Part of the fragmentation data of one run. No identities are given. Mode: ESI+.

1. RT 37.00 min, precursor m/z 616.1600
VS (> 60 %): 599.1644 | S (25–60 %): 598.2041 299.1500 | M (5–25 %): 301.1609 283.1206 281.0965 298.1245 285.0333 300.1286 359.1395

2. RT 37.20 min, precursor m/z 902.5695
VS (> 60 %): 286.9888 | M (5–25 %): 184.0721 305.0006 446.5312 591.0827 436.0707 174.2255 283.7550 591.2985 151.9438

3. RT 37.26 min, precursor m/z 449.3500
VS (> 60 %): 309.2210 308.1698 141.1217 290.1790 | S (25–60 %): 291.2308 142.0760 431.3269 307.2448 85.1100 289.1448

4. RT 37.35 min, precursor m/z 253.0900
VS (> 60 %): 235.1006 194.9788 210.9599 | S (25–60 %): 217.1222 | M (5–25 %): 193.0239 207.2394 169.1429 197.0851 195.8369 235.9194

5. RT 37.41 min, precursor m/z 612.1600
VS (> 60 %): 355.0682 299.0605 281.0498 | S (25–60 %): 223.0625 | M (5–25 %): 225.0416 357.0652 285.0074 297.0800 356.0666 | W (≤ 5 %): 448.3448

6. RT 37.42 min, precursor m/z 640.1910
VS (> 60 %): 281.0507 297.1424 595.0472 | S (25–60 %): 299.0908 355.1747 | M (5–25 %): 371.1270 621.6837 583.4389 373.1431 622.5740

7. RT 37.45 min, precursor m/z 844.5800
VS (> 60 %): 222.0126 | S (25–60 %): 120.9656 184.0724 | M (5–25 %): 124.0363 645.4826 | W (≤ 5 %): 195.0018 102.0547 623.5027 123.1157 219.1713

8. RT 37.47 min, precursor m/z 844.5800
VS (> 60 %): 743.5011 221.9563 645.6475 659.6397 | S (25–60 %): 826.6367 672.6677 | M (5–25 %): 785.5974 623.5651 784.6816 788.5209

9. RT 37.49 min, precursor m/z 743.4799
VS (> 60 %): 571.5052 194.9392 549.5217 | M (5–25 %): 589.5164 525.3373 | W (≤ 5 %): 524.2592 725.7253 487.2906 645.6244 413.2896

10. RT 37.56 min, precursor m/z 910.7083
VS (> 60 %): 650.5287 765.5586 649.6184 | S (25–60 %): 892.5775 823.6036 651.5519 | M (5–25 %): 648.6278 893.6958 432.2655 430.1593

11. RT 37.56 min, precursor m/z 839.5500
VS (> 60 %): 198.9733 | M (5–25 %): 184.0724 654.5477 373.2113 561.2548 583.2347 | W (≤ 5 %): 216.9827 821.4669 781.4229 765.4346

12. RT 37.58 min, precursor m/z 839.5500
VS (> 60 %): 654.6224 | M (5–25 %): 199.0109 821.6683 653.5319 779.7051 781.4921 583.3228 | W (≤ 5 %): 652.6491 822.6560 754.6016

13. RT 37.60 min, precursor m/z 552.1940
VS (> 60 %): 371.0281 | S (25–60 %): 445.0869 507.5249 | M (5–25 %): 239.1169 534.3947 533.4812 221.0836 238.1855 470.4147 489.5413

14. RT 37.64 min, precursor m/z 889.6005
VS (> 60 %): 871.5734 | S (25–60 %): 872.5463 831.4722 844.7057 704.5537 | M (5–25 %): 608.5765 626.5298 408.1694 713.6250 649.4091

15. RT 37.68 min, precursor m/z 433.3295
VS (> 60 %): 275.0656 289.0790 | S (25–60 %): 148.9534 141.0370 127.0713 | M (5–25 %): 307.1445 293.0887 99.0750 | W (≤ 5 %): 320.8415 273.8685

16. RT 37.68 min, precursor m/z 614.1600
VS (> 60 %): 357.0665 301.0580 299.0600 355.0688 | S (25–60 %): 223.0623 281.0499 356.0686 283.0475 300.0615 225.0563

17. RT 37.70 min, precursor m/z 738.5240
VS (> 60 %): 738.5267 | S (25–60 %): 602.6809 720.6277 | M (5–25 %): 640.4943 675.6078 693.6194 210.9635 597.5582 301.1661 375.2933

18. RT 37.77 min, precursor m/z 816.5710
VS (> 60 %): 198.9732 | S (25–60 %): 184.0723 313.2722 | M (5–25 %): 599.5001 216.9836 559.2372 537.2555 | W (≤ 5 %): 349.2101 199.9760 203.1783

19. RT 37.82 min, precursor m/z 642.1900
VS (> 60 %): 195.0113 593.2407 | S (25–60 %): 355.1478 371.1421 625.5521 196.0423 283.1672 597.2676 607.3965 | M (5–25 %): 299.1528

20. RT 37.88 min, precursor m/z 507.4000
VS (> 60 %): 489.4668 462.3353 | M (5–25 %): 448.3754 490.3828 447.3625 461.1494 154.9904 419.1662 488.5791 252.9823

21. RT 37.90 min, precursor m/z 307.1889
VS (> 60 %): 148.9988 | S (25–60 %): 166.9985 141.0771 | M (5–25 %): 289.1114 85.1119 71.0777

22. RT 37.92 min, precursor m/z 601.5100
VS (> 60 %): 314.2526 315.2252 | S (25–60 %): 313.2424 | M (5–25 %): 319.2327 265.2103 583.4703 270.2279 263.2757 584.4984 | W (≤ 5 %): 271.1420

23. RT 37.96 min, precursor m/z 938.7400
VS (> 60 %): 938.7429 920.6852 | S (25–60 %): 880.6748 702.5631 793.5640 851.7108 | M (5–25 %): 701.4598 879.7341 921.5087 816.7861

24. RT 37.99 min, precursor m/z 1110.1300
VS (> 60 %): 1092.2875 | S (25–60 %): 974.0718 493.4115 756.2773 1080.6826 958.3488 969.7389 675.7578 1066.9163 965.8149

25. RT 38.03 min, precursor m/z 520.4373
VS (> 60 %): 447.3325 503.3913 502.4423 475.4323 | S (25–60 %): 501.5752 504.1336 | M (5–25 %): 457.3510 484.3843 460.2540 446.3098

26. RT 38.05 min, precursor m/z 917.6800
VS (> 60 %): 470.3332 471.3362 | S (25–60 %): 469.3171 | W (≤ 5 %): 899.5541 881.6743

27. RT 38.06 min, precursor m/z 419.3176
VS (> 60 %): 149.0227 | W (≤ 5 %): 109.1005 95.0854 178.8080 379.1366 205.1880 191.1824 324.1753 112.0762

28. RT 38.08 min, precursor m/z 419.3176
VS (> 60 %): 275.0295 | S (25–60 %): 127.0401 293.0981 | M (5–25 %): 148.9574 85.0839 401.3650 261.0913 71.0687 140.9938 265.1447

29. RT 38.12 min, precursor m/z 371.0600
VS (> 60 %): 328.9669 | S (25–60 %): 259.1229 355.1033 | M (5–25 %): 353.0312 194.9932 129.0777 241.0902 146.9719 310.9557 294.9461

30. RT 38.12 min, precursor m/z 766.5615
VS (> 60 %): 549.4846 | S (25–60 %): 198.9730 184.0723 | M (5–25 %): 311.2560 313.2718 | W (≤ 5 %): 237.2197 239.2356 135.1166 109.1006 219.2100

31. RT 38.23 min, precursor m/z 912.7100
VS (> 60 %): 649.5339 792.5376 | S (25–60 %): 894.6890 853.6609 912.7029 793.6226 | M (5–25 %): 652.7705 796.5601 766.7444 895.5791

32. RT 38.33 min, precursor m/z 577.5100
VS (> 60 %): 320.2337 264.1986 321.2510 263.2403 | S (25–60 %): 239.1372 265.1935 240.1795 559.5175 503.4805 319.2559

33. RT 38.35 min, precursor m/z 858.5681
VS (> 60 %): 673.5760 | S (25–60 %): 771.6232 283.0027 | M (5–25 %): 840.6062 576.5675 599.5088 598.6571 651.5410 841.4557 602.2293

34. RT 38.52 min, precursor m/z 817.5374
VS (> 60 %): 219.1731 | S (25–60 %): 220.1763 | M (5–25 %): 184.0723 163.1109 198.9731 601.5068 | W (≤ 5 %): 313.2723 314.2755 308.1223 471.2280

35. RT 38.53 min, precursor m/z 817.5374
VS (> 60 %): 601.6036 745.5200 | S (25–60 %): 219.1234 633.4989 689.4509 600.5906 220.1125 | M (5–25 %): 577.3018 744.6788 599.6033

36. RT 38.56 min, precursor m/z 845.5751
VS (> 60 %): 219.1731 | S (25–60 %): 470.2261 184.0724 576.2675 222.0126 | M (5–25 %): 163.1109 107.0485 364.1837 482.2230 179.1052

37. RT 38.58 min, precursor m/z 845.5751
VS (> 60 %): 576.2979 | M (5–25 %): 632.3498 219.1342 827.6897 660.6580 507.3878 575.3588 744.5804 628.6176 | W (≤ 5 %): 786.4510

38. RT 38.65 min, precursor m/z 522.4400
VS (> 60 %): 504.4655 | S (25–60 %): 459.2863 505.4756 477.4375 447.4103 | M (5–25 %): 281.2177 423.3286 464.2961 506.2487 307.2831

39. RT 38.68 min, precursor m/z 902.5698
VS (> 60 %): 470.3650 286.9377 817.5227 455.3946 | S (25–60 %): 469.3367 456.2562 791.5609 603.6166 717.5636 884.8837

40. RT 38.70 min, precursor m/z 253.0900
VS (> 60 %): 235.1339 210.9954 194.9832 | M (5–25 %): 217.1918 193.0417 197.1173 169.0436 137.1830 210.1660 123.0253

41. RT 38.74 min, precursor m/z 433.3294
VS (> 60 %): 275.0558 289.0536 | S (25–60 %): 141.0411 127.0576 149.0074 85.0865 | M (5–25 %): 307.1845 293.1613 320.8579 322.8895

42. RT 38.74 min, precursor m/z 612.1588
VS (> 60 %): 355.0679 357.0660 | S (25–60 %): 299.0604 356.0690 281.0498 285.0087 223.0628 221.0833 | M (5–25 %): 149.0444 287.0053

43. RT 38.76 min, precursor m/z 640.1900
VS (> 60 %): 355.0676 | S (25–60 %): 299.0604 223.0619 281.0497 | M (5–25 %): 285.0097 225.0416 283.2617 583.2355 90.0338 311.2912

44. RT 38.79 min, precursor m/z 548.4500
VS (> 60 %): 100.1117 | S (25–60 %): 101.1150 | M (5–25 %): 461.2614 530.8901 270.2439 348.2878 | W (≤ 5 %): 207.9955 149.9147 503.3311 529.3568

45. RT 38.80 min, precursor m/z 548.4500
VS (> 60 %): 530.6946 449.3574 | S (25–60 %): 531.5783 | M (5–25 %): 503.3893 448.3389 237.2284 270.2336 348.3335 461.2785 219.2715

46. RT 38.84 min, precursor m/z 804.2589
VS (> 60 %): 184.0722 | M (5–25 %): 355.0679 359.0261 619.5211 299.0591 285.0089 341.0168 185.0761 281.0502 621.4769

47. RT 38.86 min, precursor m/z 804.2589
VS (> 60 %): 503.1168 | S (25–60 %): 741.1440 371.0974 429.1075 281.0462 445.0974 355.0941 | M (5–25 %): 519.2031 619.6713 340.9827

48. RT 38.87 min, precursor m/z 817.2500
VS (> 60 %): 599.5233 600.5280 | M (5–25 %): 632.4573 576.2417 631.7604 688.2979 744.5437 183.9719 645.4939 219.1964

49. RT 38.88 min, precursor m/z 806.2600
VS (> 60 %): 505.0692 743.3036 431.0470 | S (25–60 %): 371.0471 504.1201 503.0760 429.0477 280.9721 447.0762 373.0146

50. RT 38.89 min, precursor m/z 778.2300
VS (> 60 %): 184.0724 | M (5–25 %): 355.0680 357.0673 356.0678 299.0598 149.0446 281.0508 359.0237 361.0334 | W (≤ 5 %): 285.0076

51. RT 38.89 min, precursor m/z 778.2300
VS (> 60 %): 743.1254 | S (25–60 %): 505.1581 | M (5–25 %): 447.1501 431.1749 371.0927 281.0628 503.1292 504.2204 373.1320 429.1370

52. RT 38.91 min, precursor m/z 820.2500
VS (> 60 %): 195.0017 | S (25–60 %): 222.0125 184.0723 | M (5–25 %): 647.4980 120.9657 625.5147 621.4814 648.5043 626.5187 | W (≤ 5 %): 176.9909

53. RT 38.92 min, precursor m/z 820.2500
VS (> 60 %): 647.5350 | S (25–60 %): 648.5504 | M (5–25 %): 625.6536 221.9334 194.9282 719.4659 626.6112 621.5511 | W (≤ 5 %): 575.5983 665.6274

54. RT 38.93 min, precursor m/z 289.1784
VS (> 60 %): 271.1904 | M (5–25 %): 272.1030 253.1354 229.2756 244.0567 231.2102 215.1839 185.2197 254.2009 227.1832

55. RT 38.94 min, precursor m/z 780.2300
VS (> 60 %): 745.0515 | M (5–25 %): 507.0870 505.1979 431.0322 447.1710 506.1451 373.0880 283.0627 281.0486 183.9419

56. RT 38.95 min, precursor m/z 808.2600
VS (> 60 %): 745.1626 | S (25–60 %): 623.6534 505.1514 507.0691 751.4545 283.0273 431.1779 506.0539 373.1466 447.1983

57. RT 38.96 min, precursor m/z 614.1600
VS (> 60 %): 597.0390 | M (5–25 %): 299.0100 357.0424 283.0701 373.0849 281.0062 297.0561 355.0772 298.0332 569.3301

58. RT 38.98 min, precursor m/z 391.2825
VS (> 60 %): 149.0022 279.1263 | S (25–60 %): 113.0652 | M (5–25 %): 166.9912 260.9592 373.2360 | W (≤ 5 %): 374.2834 333.3441

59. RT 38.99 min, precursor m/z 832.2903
VS (> 60 %): 184.0724 | S (25–60 %): 355.0689 | M (5–25 %): 299.0605 281.0496 149.0447 221.0833 359.0264 225.0416 447.3383 415.0358

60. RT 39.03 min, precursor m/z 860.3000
VS (> 60 %): 675.7217 | S (25–60 %): 842.5959 773.6243 | M (5–25 %): 843.6550 600.6490 841.7094 828.7839 761.9830 599.2563 674.6479

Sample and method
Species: Mus musculus
Acquired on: LTQ Orbitrap Velos
Method: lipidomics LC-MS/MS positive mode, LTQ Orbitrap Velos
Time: 1 days
Material: lung
Study: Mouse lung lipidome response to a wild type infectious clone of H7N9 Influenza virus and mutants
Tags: omics, lipidomics, H7N9
MassIVE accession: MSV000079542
